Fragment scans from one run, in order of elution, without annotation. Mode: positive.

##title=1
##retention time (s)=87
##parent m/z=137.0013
116.0069 <13.89>
104.0118 <29.30>
97.0042 <31.93>
95.9979 <76.76>
95.0086 <100.00>
86.9928 <68.51>
86.0040 <25.37>
80.0128 <12.30>
77.9817 <17.69>
76.9994 <14.38>

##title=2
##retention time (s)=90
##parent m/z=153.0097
141.0163 <10.97>
140.9801 <19.56>
138.9986 <10.30>
134.9426 <20.97>
123.0043 <25.83>
110.0197 <13.06>
97.0080 <100.00>
90.9794 <24.85>
78.9953 <13.73>
70.9391 <12.76>

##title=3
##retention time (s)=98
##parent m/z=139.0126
118.0179 <22.92>
116.0061 <17.25>
115.9658 <13.99>
104.0129 <31.18>
97.0082 <100.00>
95.9985 <11.95>
95.0057 <20.57>
88.9909 <11.95>
86.9965 <36.91>
78.9929 <24.35>

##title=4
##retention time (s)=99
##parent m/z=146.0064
134.9141 <70.21>
118.9445 <25.90>
116.9098 <28.64>
116.0065 <30.22>
107.0000 <45.00>
104.0145 <34.33>
96.0093 <39.31>
95.0078 <81.59>
86.0033 <100.00>
76.9986 <38.18>

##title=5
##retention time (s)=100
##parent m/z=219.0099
219.0109 <22.62>
177.9512 <6.99>
159.0075 <100.00>
158.9552 <17.49>
143.9814 <60.16>
140.9969 <47.71>
134.9571 <32.32>
122.9868 <7.67>
120.9393 <6.93>
99.0074 <8.94>

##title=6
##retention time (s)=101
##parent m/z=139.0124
125.9579 <21.02>
124.9642 <18.92>
122.9653 <18.98>
118.0196 <17.53>
97.0079 <100.00>
95.0079 <26.86>
88.9926 <13.01>
86.9914 <29.64>
78.9970 <29.59>
69.9789 <11.33>

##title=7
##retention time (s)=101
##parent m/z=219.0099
159.0099 <100.00>
152.9662 <7.18>
143.9842 <64.79>
141.9900 <11.16>
140.9974 <22.83>
134.9569 <21.07>
122.9793 <6.04>
100.9459 <8.74>
97.0068 <20.37>
79.0194 <14.88>

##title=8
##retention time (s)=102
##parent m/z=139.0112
129.0020 <8.50>
108.9887 <8.09>
104.9510 <7.98>
97.0084 <100.00>
96.0015 <13.82>
95.0110 <8.45>
88.9889 <19.62>
86.9905 <22.44>
78.9977 <24.05>
76.9987 <7.82>

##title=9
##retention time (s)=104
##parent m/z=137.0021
134.9966 <9.19>
125.0168 <27.56>
116.0070 <40.92>
104.0158 <100.00>
97.0002 <19.32>
95.9996 <13.44>
95.0078 <70.02>
86.9928 <47.39>
77.9884 <9.70>
76.9916 <6.76>

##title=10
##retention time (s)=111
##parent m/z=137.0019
125.0081 <10.54>
116.0074 <11.04>
97.0076 <14.39>
95.9981 <74.56>
95.0094 <100.00>
87.9937 <20.58>
86.9921 <56.40>
86.0001 <14.39>
77.9872 <27.66>
76.9970 <14.50>

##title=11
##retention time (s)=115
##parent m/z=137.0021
116.0057 <45.85>
108.0126 <10.75>
105.0023 <9.25>
104.0128 <20.08>
96.9941 <10.06>
95.9982 <31.05>
95.9615 <10.45>
95.0106 <100.00>
86.9943 <63.43>
86.0040 <32.52>

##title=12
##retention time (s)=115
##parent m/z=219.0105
159.0075 <100.00>
158.9558 <6.59>
152.9651 <7.28>
150.0287 <5.94>
143.9859 <37.16>
140.9964 <21.91>
134.9574 <20.21>
125.9709 <12.63>
99.0046 <13.93>
97.0071 <9.20>

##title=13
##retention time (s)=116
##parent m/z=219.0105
219.0100 <12.05>
161.0028 <5.58>
159.0067 <100.00>
157.0084 <5.64>
143.9809 <45.68>
140.9945 <18.07>
134.9567 <25.29>
125.9721 <6.06>
80.9912 <7.13>
78.9971 <6.76>

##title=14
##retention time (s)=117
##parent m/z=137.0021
108.0121 <21.58>
102.9527 <42.46>
95.9951 <84.42>
95.9751 <17.08>
95.0114 <74.71>
86.9921 <100.00>
86.0070 <29.98>
85.9893 <16.28>
76.9970 <20.58>
74.0023 <17.08>

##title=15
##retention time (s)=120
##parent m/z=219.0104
219.0136 <10.96>
200.9977 <7.43>
178.9486 <5.22>
163.9919 <5.25>
159.0087 <100.00>
158.9623 <7.96>
143.9836 <30.54>
140.9930 <28.69>
125.9724 <15.69>
122.9860 <11.89>

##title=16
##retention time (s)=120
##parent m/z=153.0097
110.0196 <16.16>
106.9927 <24.84>
101.0138 <25.42>
97.0060 <100.00>
93.9840 <14.26>
89.9006 <14.61>
88.9951 <21.17>
79.0213 <13.90>
78.9977 <17.29>
70.9388 <19.84>

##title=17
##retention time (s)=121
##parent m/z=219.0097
219.0105 <11.35>
201.0013 <6.75>
159.0064 <100.00>
143.9831 <43.36>
140.9958 <16.66>
134.9568 <17.33>
125.9726 <5.47>
99.0026 <14.44>
97.0068 <5.43>
79.0193 <7.30>

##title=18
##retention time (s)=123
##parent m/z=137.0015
104.0163 <25.54>
95.9995 <78.12>
95.0093 <100.00>
88.0001 <18.77>
86.9907 <63.77>
86.0033 <34.57>
81.9895 <15.61>
78.9963 <11.78>
77.9843 <41.75>
76.9989 <37.45>

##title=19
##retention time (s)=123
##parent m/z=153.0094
141.0188 <11.10>
140.9821 <30.20>
137.9350 <8.92>
125.0053 <15.37>
123.0110 <15.80>
110.0186 <22.39>
101.0148 <11.47>
97.0072 <100.00>
88.9898 <11.57>
78.9975 <11.10>

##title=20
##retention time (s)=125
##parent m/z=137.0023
113.0153 <6.88>
104.0152 <56.69>
95.9979 <46.80>
95.0086 <100.00>
87.9970 <6.26>
86.9921 <72.56>
86.0041 <26.49>
78.9928 <18.03>
77.9868 <36.21>
76.9966 <9.66>

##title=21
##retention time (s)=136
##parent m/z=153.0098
140.9783 <13.62>
139.0026 <11.40>
135.8279 <13.55>
123.0081 <12.78>
104.9958 <12.01>
100.9451 <12.40>
97.0064 <100.00>
90.9805 <11.63>
78.9965 <12.08>
72.9381 <11.16>

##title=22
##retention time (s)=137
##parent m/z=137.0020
116.0054 <16.43>
104.0131 <58.15>
100.9823 <9.45>
95.9985 <32.57>
95.0103 <100.00>
87.9974 <10.22>
86.9919 <56.59>
86.0058 <22.45>
77.9854 <11.94>
73.9804 <10.74>

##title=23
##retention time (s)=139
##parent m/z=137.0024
104.0103 <12.21>
96.1330 <6.63>
95.9990 <61.62>
95.0095 <100.00>
86.9909 <20.95>
86.0188 <5.50>
86.0016 <10.07>
77.9915 <21.85>
76.9981 <5.33>
73.9823 <6.57>

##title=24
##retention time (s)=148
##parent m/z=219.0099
219.0100 <21.11>
176.9769 <10.91>
161.0078 <13.24>
159.0067 <100.00>
152.9646 <11.84>
143.9830 <94.82>
140.9977 <33.57>
99.0062 <13.31>
97.0032 <14.21>
79.0205 <11.45>

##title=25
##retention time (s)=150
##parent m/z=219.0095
219.0066 <9.74>
159.0081 <100.00>
152.9694 <7.64>
143.9826 <47.97>
140.9990 <20.58>
134.9584 <8.99>
125.9709 <14.12>
122.9839 <4.71>
98.9996 <4.38>
91.0551 <5.32>

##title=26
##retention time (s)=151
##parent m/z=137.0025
116.9941 <5.36>
104.0149 <48.44>
97.0068 <10.07>
95.9979 <64.11>
95.0093 <100.00>
87.0292 <6.91>
86.9934 <64.45>
86.9777 <10.58>
77.9886 <13.72>
77.9621 <7.97>

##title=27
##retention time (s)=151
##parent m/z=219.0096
219.0064 <7.30>
203.9852 <4.23>
201.0081 <4.13>
161.9892 <5.67>
159.0063 <100.00>
158.9534 <5.37>
143.9862 <35.89>
140.9962 <24.51>
99.0035 <4.53>
91.0550 <3.85>

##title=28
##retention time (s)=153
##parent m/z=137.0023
116.0058 <21.81>
104.0137 <38.13>
96.9990 <19.08>
96.0733 <6.73>
95.9994 <90.67>
95.0087 <100.00>
87.9981 <14.22>
86.9928 <82.28>
86.0019 <31.01>
77.9869 <19.90>

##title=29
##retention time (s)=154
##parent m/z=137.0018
125.0115 <7.78>
116.0070 <7.37>
104.0143 <39.23>
96.9989 <9.72>
95.9992 <62.94>
95.0089 <100.00>
87.9901 <6.29>
86.9923 <66.36>
86.0035 <34.47>
77.9874 <17.82>

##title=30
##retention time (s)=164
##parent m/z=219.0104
159.0072 <100.00>
152.9675 <7.03>
146.9543 <5.64>
143.9828 <31.84>
140.9940 <13.31>
134.9543 <9.72>
125.9701 <8.61>
122.9798 <6.28>
115.0620 <5.52>
70.9425 <5.35>

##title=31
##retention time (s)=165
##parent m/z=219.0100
219.0129 <14.81>
159.0073 <100.00>
152.9715 <9.91>
143.9825 <39.38>
140.9963 <18.51>
134.9597 <13.53>
126.9615 <7.72>
110.9853 <7.87>
99.0012 <9.03>
97.0088 <13.82>

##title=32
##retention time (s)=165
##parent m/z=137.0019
125.0127 <12.87>
107.9928 <7.76>
104.0139 <33.62>
99.0051 <11.08>
96.9989 <9.50>
95.9990 <71.97>
95.0079 <100.00>
86.9907 <47.71>
86.0050 <33.03>
71.0071 <8.66>

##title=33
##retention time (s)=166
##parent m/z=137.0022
116.0043 <32.74>
104.0135 <61.08>
97.0003 <10.67>
95.9963 <40.58>
95.0080 <100.00>
87.9967 <11.46>
86.9919 <67.43>
86.0058 <23.30>
77.9871 <35.03>
71.0084 <11.18>

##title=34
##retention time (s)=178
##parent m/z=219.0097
219.0126 <27.51>
161.9922 <5.87>
159.0069 <100.00>
143.9838 <71.83>
140.9973 <50.88>
136.9348 <8.83>
122.9934 <8.22>
99.0039 <8.42>
97.0076 <11.55>
78.9970 <5.77>

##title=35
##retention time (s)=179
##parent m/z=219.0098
219.0123 <8.61>
172.9575 <7.06>
159.0079 <100.00>
150.9521 <9.13>
143.9839 <35.06>
140.9980 <18.87>
125.9730 <6.26>
122.9852 <10.07>
97.0109 <11.80>
78.9956 <7.50>

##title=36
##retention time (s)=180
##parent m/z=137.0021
120.9628 <9.80>
116.0030 <26.66>
107.0011 <11.86>
104.0153 <22.72>
95.9989 <52.88>
95.0091 <100.00>
86.9922 <73.58>
86.0025 <35.89>
77.9876 <18.33>
76.9987 <9.56>

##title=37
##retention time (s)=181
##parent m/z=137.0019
116.0065 <19.31>
105.0039 <7.37>
104.0145 <39.67>
97.0045 <10.85>
95.9984 <58.01>
95.0097 <100.00>
86.9936 <66.21>
86.1070 <7.34>
86.0023 <50.88>
77.9889 <28.86>

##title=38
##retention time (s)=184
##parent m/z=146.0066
109.9865 <19.82>
104.0152 <45.65>
99.0038 <16.28>
95.9980 <68.65>
95.0754 <33.98>
95.0102 <100.00>
86.0023 <60.89>
78.9975 <29.91>

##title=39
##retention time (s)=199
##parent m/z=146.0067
122.8998 <15.65>
112.1331 <28.96>
108.0926 <38.70>
104.0132 <89.65>
97.0056 <38.48>
96.9701 <52.83>
96.0016 <64.50>
95.0110 <100.00>
90.9496 <20.30>

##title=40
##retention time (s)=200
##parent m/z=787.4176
787.4271 <100.00>
781.4296 <0.71>
647.0501 <0.71>
632.8267 <0.68>
595.6005 <0.81>
415.1804 <0.65>
387.1542 <1.20>
283.1130 <1.56>
163.0110 <0.85>
154.9839 <2.01>

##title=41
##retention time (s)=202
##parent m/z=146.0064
138.9162 <45.24>
120.9042 <86.87>
104.0129 <100.00>
99.0040 <78.37>
95.9999 <60.01>
94.9821 <52.15>
88.9586 <80.66>
86.9916 <46.88>
86.0005 <54.74>
70.9568 <62.30>

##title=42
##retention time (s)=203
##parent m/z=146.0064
129.0487 <16.47>
98.9961 <30.64>
95.9997 <61.04>
95.0084 <77.98>
87.9995 <24.82>
86.9934 <100.00>
86.0029 <42.02>
77.9872 <30.03>

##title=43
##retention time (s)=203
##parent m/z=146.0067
121.9543 <30.59>
116.0063 <27.39>
106.9802 <18.15>
104.0138 <76.66>
99.0037 <38.99>
95.9975 <100.00>
95.0068 <58.84>
86.9866 <57.96>
85.9987 <53.61>
77.9837 <29.91>

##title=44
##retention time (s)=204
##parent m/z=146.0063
116.0039 <26.12>
114.9033 <20.21>
104.0151 <60.50>
99.0072 <33.91>
96.0014 <100.00>
95.0517 <22.24>
95.0110 <70.61>
90.0005 <25.51>
86.9905 <31.74>
77.9893 <48.05>

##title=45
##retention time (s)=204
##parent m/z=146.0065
104.0147 <47.29>
95.9989 <46.34>
95.1281 <28.93>
95.0090 <40.21>
90.9486 <17.76>
88.9925 <16.56>
87.9965 <39.01>
86.9926 <67.33>
86.0023 <100.00>
76.9994 <23.54>

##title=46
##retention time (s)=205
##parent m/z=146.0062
125.0107 <31.62>
104.0135 <53.27>
95.9969 <44.43>
95.0092 <100.00>
90.9356 <15.47>
86.9932 <67.68>
86.0036 <23.25>
79.0210 <19.70>
77.9885 <29.10>
74.0455 <25.32>

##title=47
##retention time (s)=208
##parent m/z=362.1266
319.0707 <9.41>
243.0208 <9.12>
224.9967 <8.83>
219.0149 <15.60>
212.0261 <9.46>
209.0366 <9.23>
174.1370 <8.89>
157.0139 <13.82>
142.0048 <11.64>
130.0652 <100.00>

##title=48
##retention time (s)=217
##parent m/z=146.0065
118.9239 <18.15>
116.9122 <15.38>
116.0046 <30.86>
104.0154 <51.81>
97.0043 <19.76>
95.0102 <100.00>
90.9477 <19.42>
86.9933 <30.18>
86.9663 <34.11>
86.0006 <81.74>

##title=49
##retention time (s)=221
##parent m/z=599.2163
599.2239 <100.00>
499.1713 <57.42>
443.1182 <41.28>
399.1268 <73.44>
336.0983 <51.12>
213.0045 <46.00>
193.0399 <68.46>
157.0174 <38.01>
97.0280 <55.47>
83.0481 <91.31>

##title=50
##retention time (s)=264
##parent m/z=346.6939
346.6942 <100.00>
288.1144 <47.97>
242.1018 <19.97>
224.0989 <22.41>
206.0703 <20.92>
188.0620 <18.80>
178.0722 <21.83>
168.1389 <21.35>
100.1109 <29.81>
86.0959 <44.41>

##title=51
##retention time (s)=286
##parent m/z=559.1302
559.1345 <100.00>
519.2500 <1.20>
446.1166 <1.97>
341.6817 <1.98>
227.0387 <1.33>
225.0432 <2.07>
144.0674 <1.68>
140.0705 <1.41>
123.1174 <1.36>
86.0902 <1.56>

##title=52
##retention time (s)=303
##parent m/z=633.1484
633.1557 <100.00>
374.0841 <0.64>
373.0925 <0.69>
359.0706 <0.99>
358.0656 <1.26>
357.0727 <1.76>
356.0796 <0.72>
301.0604 <1.83>
226.0403 <0.81>
225.0431 <1.86>

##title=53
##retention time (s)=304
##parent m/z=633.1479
633.1530 <100.00>
358.0648 <1.77>
357.0704 <1.20>
345.0020 <1.26>
302.0677 <1.57>
300.0609 <1.42>
268.9926 <1.52>
235.1366 <1.10>
227.0443 <2.15>
223.0421 <1.15>

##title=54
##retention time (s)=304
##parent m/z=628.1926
371.1031 <49.66>
359.0298 <26.39>
356.0692 <21.59>
355.0696 <87.01>
299.0616 <90.67>
285.0087 <54.49>
225.0419 <100.00>
223.0617 <45.39>
91.0571 <31.10>
73.0451 <23.54>

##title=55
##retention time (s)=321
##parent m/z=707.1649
707.1719 <100.00>
373.1066 <0.98>
361.0214 <0.94>
358.0667 <0.72>
300.0687 <0.68>
225.0504 <0.89>
190.9053 <0.91>
184.8905 <0.86>
167.0562 <0.90>
93.0550 <0.70>

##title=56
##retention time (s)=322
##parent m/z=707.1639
707.1730 <100.00>
371.1493 <1.46>
370.8037 <1.60>
357.0712 <1.48>
310.0219 <1.44>
301.0527 <1.28>
231.1721 <1.24>
227.0416 <1.76>
225.0585 <1.10>
80.9497 <1.33>

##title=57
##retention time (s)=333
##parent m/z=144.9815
131.9641 <13.22>
123.9641 <3.71>
121.9666 <100.00>
108.9470 <7.29>
98.9491 <14.79>
90.9348 <4.02>

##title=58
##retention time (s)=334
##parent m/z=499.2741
499.2787 <100.00>
284.8209 <27.39>
273.0032 <7.31>
190.9041 <15.58>
184.8932 <11.26>
159.1159 <6.85>
147.0076 <7.20>
135.0034 <6.85>
130.9660 <7.41>
82.9440 <17.50>

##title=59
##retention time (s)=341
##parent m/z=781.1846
781.1885 <100.00>
779.5060 <1.57>
363.0145 <1.49>
360.0220 <1.33>
358.0699 <1.65>
357.0663 <3.53>
299.0590 <1.93>
227.0399 <1.98>
225.0468 <2.14>
107.9671 <1.45>

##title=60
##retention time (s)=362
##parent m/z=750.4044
712.3961 <3.33>
711.3808 <28.74>
710.3864 <38.18>
709.3809 <100.00>
695.3599 <4.44>
694.3593 <4.49>
693.3518 <12.32>
653.3099 <2.39>
387.2123 <3.07>
331.1484 <3.40>

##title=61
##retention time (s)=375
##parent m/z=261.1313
261.1308 <100.00>
206.1165 <4.64>
202.9507 <4.11>
180.9989 <4.66>
170.9938 <10.88>
159.0879 <3.87>
147.0847 <12.74>
128.0625 <6.55>
92.9494 <6.55>
91.0442 <3.83>

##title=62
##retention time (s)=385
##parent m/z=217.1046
217.1035 <100.00>
176.1095 <10.24>
135.9272 <7.78>
128.9234 <9.97>
119.0390 <11.10>
116.9728 <10.77>
112.9137 <11.90>
94.9036 <3.66>
80.9453 <12.83>

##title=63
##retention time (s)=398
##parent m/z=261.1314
261.1306 <100.00>
230.8660 <3.52>
228.8961 <5.14>
210.8831 <15.48>
199.9021 <5.59>
194.0103 <6.84>
175.9987 <3.38>
170.9935 <7.75>
154.9795 <5.40>
103.9494 <5.68>

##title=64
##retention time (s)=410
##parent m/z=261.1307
261.1321 <100.00>
228.0621 <6.04>
194.0136 <15.12>
174.0685 <4.87>
154.9651 <4.61>
134.9275 <3.95>
119.0507 <3.75>
107.0486 <6.67>
105.0778 <4.61>
105.0320 <4.15>

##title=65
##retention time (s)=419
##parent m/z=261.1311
261.1307 <100.00>
247.7404 <7.62>
238.8835 <7.13>
215.8949 <8.91>
194.0095 <12.79>
170.9967 <11.67>
157.9840 <7.37>
128.0579 <6.92>
110.9543 <9.61>
105.0680 <7.30>

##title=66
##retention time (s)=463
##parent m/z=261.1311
261.1303 <100.00>
245.1601 <3.41>
233.1879 <2.29>
220.1694 <3.16>
179.1019 <2.75>
171.0693 <2.38>
164.1129 <2.74>
148.0861 <3.12>
133.0661 <12.42>
107.9679 <3.36>

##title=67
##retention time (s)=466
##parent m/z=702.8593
498.9046 <1.96>
430.9132 <21.46>
371.1656 <1.54>
362.9276 <26.27>
294.9391 <5.45>
226.9510 <100.00>
159.9683 <1.65>
159.2026 <1.45>
158.9642 <38.38>
90.9767 <41.06>

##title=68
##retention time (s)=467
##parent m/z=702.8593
566.8999 <2.75>
498.8994 <3.09>
431.9263 <1.55>
430.9159 <27.69>
362.9266 <32.96>
294.9410 <6.66>
227.9545 <2.60>
226.9523 <100.00>
158.9638 <45.95>
90.9762 <37.65>

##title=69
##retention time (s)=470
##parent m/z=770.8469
498.9062 <5.24>
430.9109 <25.02>
372.2212 <5.33>
362.9224 <25.22>
294.9501 <8.16>
226.9520 <100.00>
216.9237 <4.64>
196.1354 <5.29>
158.9646 <70.65>
90.9766 <73.54>

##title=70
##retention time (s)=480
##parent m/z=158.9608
153.9570 <17.69>
135.9448 <26.93>
108.9579 <39.18>
100.9440 <34.35>
95.0088 <19.19>
90.9477 <100.00>
81.0141 <18.60>
79.0205 <52.20>
72.9366 <44.87>
71.9290 <68.65>

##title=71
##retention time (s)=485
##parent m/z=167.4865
152.9692 <35.42>
152.9303 <28.71>
141.0174 <26.39>
134.9559 <100.00>
123.0049 <28.91>
100.0014 <40.77>
97.0062 <86.52>
90.9488 <42.43>
79.0206 <34.55>
78.9950 <31.74>

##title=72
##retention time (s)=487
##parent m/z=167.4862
152.9660 <68.70>
150.9522 <23.46>
134.9566 <100.00>
134.9166 <24.51>
123.9919 <23.34>
101.9987 <23.90>
97.0098 <38.65>
90.9476 <43.02>
79.0210 <28.61>
78.9951 <56.64>

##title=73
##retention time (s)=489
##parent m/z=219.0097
219.0094 <9.11>
196.9562 <7.44>
159.0075 <100.00>
158.9617 <6.43>
152.9688 <20.14>
143.9840 <33.20>
140.9946 <8.97>
134.9567 <22.47>
122.9817 <6.44>
79.0211 <4.53>

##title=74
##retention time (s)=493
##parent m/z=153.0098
141.0140 <21.90>
140.9802 <32.74>
123.0070 <27.27>
110.0189 <56.64>
106.9940 <27.95>
104.9957 <27.71>
101.0125 <51.71>
97.0060 <100.00>
78.9964 <65.97>
72.9371 <32.13>

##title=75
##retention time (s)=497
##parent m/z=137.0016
116.0119 <20.41>
104.0142 <32.10>
96.9955 <25.27>
95.9980 <63.43>
95.0091 <100.00>
87.9291 <31.42>
87.0315 <20.72>
86.9949 <87.79>
78.9964 <19.52>
77.9866 <74.51>

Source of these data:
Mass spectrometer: Maxis II HD Bruker q-TOF
Run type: standard
Dataset: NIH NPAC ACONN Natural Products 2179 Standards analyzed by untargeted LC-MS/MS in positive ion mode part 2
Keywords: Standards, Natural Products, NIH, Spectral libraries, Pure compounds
